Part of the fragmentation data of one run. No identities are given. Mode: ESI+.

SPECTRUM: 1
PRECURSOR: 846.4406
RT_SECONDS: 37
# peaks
119.086 = 0.129
135.080 = 0.044
281.139 = 0.101
415.210 = 1.000
432.237 = 0.418
846.440 = 0.157
END

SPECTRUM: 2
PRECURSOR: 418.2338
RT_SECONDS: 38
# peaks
92.060 = 0.061
107.084 = 0.046
117.069 = 0.037
119.086 = 1.000
120.089 = 0.758
121.094 = 0.214
122.096 = 0.054
133.065 = 0.059
135.078 = 0.065
136.083 = 0.089
137.085 = 0.074
281.150 = 0.064
284.148 = 0.057
340.167 = 0.090
358.184 = 0.056
400.177 = 0.067
401.189 = 0.051
END

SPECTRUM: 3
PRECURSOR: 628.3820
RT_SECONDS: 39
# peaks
214.180 = 0.133
423.001 = 0.056
499.032 = 0.043
555.093 = 0.250
609.200 = 0.030
611.156 = 1.000
628.381 = 0.043
END

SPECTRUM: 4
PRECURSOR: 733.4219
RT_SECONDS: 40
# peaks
437.193 = 1.000
453.166 = 0.103
455.172 = 0.034
733.423 = 0.110
END

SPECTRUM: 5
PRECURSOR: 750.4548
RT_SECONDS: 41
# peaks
119.086 = 0.037
415.210 = 0.361
432.236 = 0.251
453.166 = 0.831
454.170 = 1.000
455.167 = 0.058
456.171 = 0.052
END

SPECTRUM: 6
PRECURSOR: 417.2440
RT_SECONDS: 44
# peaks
119.086 = 1.000
120.089 = 0.648
121.093 = 0.163
135.080 = 0.086
136.084 = 0.062
283.145 = 0.038
357.177 = 0.036
END

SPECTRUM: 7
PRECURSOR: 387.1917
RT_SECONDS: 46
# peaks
83.050 = 0.049
175.015 = 0.368
227.046 = 0.045
231.078 = 0.073
275.066 = 0.096
313.123 = 0.087
314.121 = 0.387
331.130 = 1.000
370.185 = 0.441
387.192 = 0.969
END

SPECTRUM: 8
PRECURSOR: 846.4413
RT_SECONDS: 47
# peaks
119.086 = 0.092
281.138 = 0.066
415.211 = 1.000
432.237 = 0.278
846.440 = 0.107
END

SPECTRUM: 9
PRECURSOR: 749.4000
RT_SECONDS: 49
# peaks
335.211 = 0.079
437.192 = 0.077
453.168 = 1.000
454.177 = 0.049
455.166 = 0.122
749.399 = 0.240
END

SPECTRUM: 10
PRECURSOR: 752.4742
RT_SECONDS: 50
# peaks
119.086 = 0.113
281.139 = 0.067
303.232 = 0.031
415.212 = 1.000
432.239 = 0.246
752.472 = 0.046
END

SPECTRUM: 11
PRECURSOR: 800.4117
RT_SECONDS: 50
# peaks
119.086 = 0.113
281.139 = 0.077
313.121 = 0.129
369.183 = 0.551
386.209 = 0.274
415.212 = 1.000
432.237 = 0.264
453.170 = 0.047
454.171 = 0.061
800.411 = 0.206
END

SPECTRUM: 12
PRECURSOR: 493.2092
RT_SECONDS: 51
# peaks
97.078 = 0.038
165.028 = 0.037
175.014 = 0.077
184.074 = 0.158
331.129 = 0.302
364.192 = 0.074
377.088 = 0.075
395.102 = 0.340
433.149 = 0.238
449.736 = 0.082
451.163 = 1.000
451.196 = 0.062
475.305 = 0.085
476.309 = 0.288
493.213 = 0.685
END

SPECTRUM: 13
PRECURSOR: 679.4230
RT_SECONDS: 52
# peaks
264.197 = 0.043
265.195 = 0.077
341.179 = 0.721
359.191 = 1.000
377.198 = 0.039
393.090 = 0.067
416.209 = 0.034
453.166 = 0.412
619.190 = 0.048
643.403 = 0.076
661.416 = 0.132
679.423 = 0.912
END

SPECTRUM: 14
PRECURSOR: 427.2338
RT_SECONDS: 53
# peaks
59.063 = 0.411
89.063 = 0.038
119.087 = 0.060
133.066 = 0.027
134.087 = 0.013
159.078 = 0.022
284.186 = 0.068
349.203 = 0.049
365.209 = 0.044
383.206 = 0.034
410.321 = 0.129
410.333 = 0.058
427.235 = 1.000
END

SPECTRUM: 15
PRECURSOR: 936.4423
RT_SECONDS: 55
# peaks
119.087 = 0.071
281.134 = 0.063
393.083 = 0.073
415.212 = 1.000
432.239 = 0.307
449.149 = 0.528
505.219 = 0.076
522.238 = 0.207
616.177 = 0.073
919.405 = 0.039
936.444 = 0.495
END

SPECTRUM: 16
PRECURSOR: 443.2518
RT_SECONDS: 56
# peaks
59.064 = 0.395
100.114 = 0.057
119.085 = 0.187
120.090 = 0.039
135.081 = 0.067
147.116 = 0.048
296.956 = 0.037
305.228 = 0.038
339.003 = 0.053
341.265 = 0.026
365.179 = 0.464
383.183 = 0.240
383.201 = 0.194
399.196 = 0.029
443.256 = 1.000
END

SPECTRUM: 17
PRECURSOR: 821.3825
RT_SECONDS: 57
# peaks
405.154 = 0.034
407.131 = 0.130
407.182 = 0.694
423.153 = 0.230
437.192 = 1.000
449.151 = 0.127
450.149 = 0.072
453.166 = 0.697
479.240 = 0.123
522.235 = 0.036
663.101 = 0.045
759.346 = 0.043
761.178 = 0.061
821.384 = 0.473
END

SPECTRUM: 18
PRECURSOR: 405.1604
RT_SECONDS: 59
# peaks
59.062 = 0.025
105.071 = 0.033
106.076 = 0.027
119.025 = 0.030
121.067 = 0.038
133.065 = 0.092
175.015 = 0.140
187.111 = 0.036
227.047 = 0.053
241.027 = 0.038
253.132 = 0.039
259.041 = 0.049
268.125 = 0.027
293.034 = 0.215
337.178 = 0.055
345.235 = 0.075
349.098 = 0.812
387.221 = 0.026
387.279 = 0.046
388.193 = 0.222
388.255 = 0.026
405.162 = 1.000
END

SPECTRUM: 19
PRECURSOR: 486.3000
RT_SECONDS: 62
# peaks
88.113 = 0.539
118.092 = 0.053
119.088 = 0.064
145.103 = 0.023
149.024 = 0.036
173.132 = 0.026
193.129 = 0.054
230.250 = 0.029
451.308 = 0.103
467.766 = 0.042
469.212 = 0.063
469.246 = 0.344
469.273 = 0.084
486.294 = 1.000
END

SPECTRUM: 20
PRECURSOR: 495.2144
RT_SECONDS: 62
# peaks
86.102 = 0.015
104.106 = 0.017
124.999 = 0.052
184.072 = 0.481
185.063 = 0.015
185.077 = 0.118
435.155 = 0.035
435.199 = 0.047
435.267 = 0.028
477.318 = 0.074
478.300 = 0.020
495.214 = 1.000
END

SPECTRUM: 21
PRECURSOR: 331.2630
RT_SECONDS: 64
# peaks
65.042 = 0.038
91.055 = 0.721
92.059 = 0.391
93.073 = 0.037
121.100 = 0.034
131.087 = 0.038
145.105 = 0.035
149.024 = 0.804
150.027 = 0.709
205.085 = 0.196
206.089 = 0.303
215.178 = 0.042
240.076 = 0.062
296.269 = 0.031
313.148 = 0.039
313.247 = 0.076
314.146 = 1.000
331.261 = 0.704
END

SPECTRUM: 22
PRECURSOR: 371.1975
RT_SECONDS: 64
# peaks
59.062 = 0.954
129.052 = 0.065
133.064 = 0.073
147.116 = 0.031
157.098 = 0.079
159.111 = 0.032
175.014 = 0.394
185.128 = 0.051
221.155 = 0.050
231.074 = 0.050
259.068 = 0.034
268.262 = 0.410
268.284 = 0.042
270.086 = 0.042
315.134 = 0.530
317.700 = 0.030
336.260 = 0.046
353.244 = 0.206
354.332 = 0.032
354.369 = 0.064
371.198 = 1.000
END

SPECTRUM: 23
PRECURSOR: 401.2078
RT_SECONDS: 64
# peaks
59.064 = 0.393
88.113 = 1.000
89.115 = 0.323
105.073 = 0.100
119.085 = 0.267
120.090 = 0.067
133.063 = 0.614
134.069 = 0.514
149.021 = 0.085
157.105 = 0.087
159.118 = 0.310
160.119 = 0.258
169.103 = 0.072
187.109 = 0.446
188.114 = 0.501
233.114 = 0.811
234.122 = 0.614
243.113 = 0.065
289.067 = 0.213
296.961 = 0.180
301.150 = 0.181
314.981 = 0.099
335.128 = 0.153
341.091 = 0.180
341.183 = 0.077
366.246 = 0.080
383.315 = 0.273
384.195 = 0.464
END

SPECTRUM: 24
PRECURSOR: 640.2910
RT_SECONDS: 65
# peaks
104.104 = 0.012
184.091 = 0.021
274.274 = 0.033
341.180 = 0.170
414.979 = 0.016
459.310 = 0.042
477.164 = 0.081
524.243 = 0.142
580.171 = 0.019
580.234 = 0.028
580.268 = 0.232
582.325 = 0.019
623.261 = 0.029
623.354 = 0.020
640.294 = 1.000
END

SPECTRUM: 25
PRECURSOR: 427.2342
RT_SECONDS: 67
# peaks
59.062 = 0.247
88.113 = 0.015
92.057 = 0.007
98.978 = 0.009
119.088 = 0.033
131.101 = 0.009
199.028 = 0.015
229.097 = 0.016
307.185 = 0.018
324.312 = 0.019
367.217 = 0.023
385.176 = 0.044
392.205 = 0.010
427.235 = 1.000
END

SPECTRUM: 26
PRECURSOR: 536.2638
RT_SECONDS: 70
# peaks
105.070 = 0.084
133.066 = 0.072
260.987 = 0.035
279.120 = 0.072
281.054 = 0.047
337.022 = 0.158
393.087 = 0.491
399.173 = 0.042
415.953 = 0.043
449.148 = 0.652
519.231 = 1.000
520.333 = 0.030
536.258 = 0.437
END

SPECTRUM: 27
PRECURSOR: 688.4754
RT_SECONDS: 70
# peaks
184.071 = 0.066
274.274 = 1.000
331.128 = 0.034
520.336 = 0.033
542.332 = 0.047
592.281 = 0.040
597.244 = 0.066
606.293 = 0.045
653.299 = 0.271
671.299 = 0.170
END

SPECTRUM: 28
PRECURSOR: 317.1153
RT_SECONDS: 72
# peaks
55.056 = 0.018
56.967 = 0.031
57.075 = 0.044
83.087 = 0.075
97.074 = 0.032
98.977 = 0.078
133.106 = 0.038
136.935 = 0.029
138.136 = 0.019
166.822 = 0.032
175.147 = 0.044
196.917 = 0.052
196.952 = 0.078
214.950 = 0.097
236.244 = 0.101
246.233 = 0.199
256.963 = 0.529
257.069 = 0.040
264.242 = 0.141
274.974 = 0.237
281.187 = 0.041
282.251 = 0.490
299.237 = 0.057
300.259 = 0.200
300.292 = 0.043
317.113 = 1.000
END

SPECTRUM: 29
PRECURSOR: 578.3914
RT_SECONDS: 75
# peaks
184.073 = 0.176
502.326 = 0.046
520.339 = 1.000
578.392 = 0.109
END

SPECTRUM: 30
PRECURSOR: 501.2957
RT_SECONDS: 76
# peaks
59.064 = 0.193
59.069 = 0.026
102.133 = 0.045
125.014 = 0.025
319.186 = 0.079
415.224 = 0.091
471.238 = 0.121
501.294 = 1.000
END

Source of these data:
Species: Rattus norvegicus
Sample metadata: method: reversed phase LC-QTOF; treatment: caloric restriction 40%; genotype: low capacity runner; feeding state: Fed; time: 52 weeks of diet; material: plasma
Title: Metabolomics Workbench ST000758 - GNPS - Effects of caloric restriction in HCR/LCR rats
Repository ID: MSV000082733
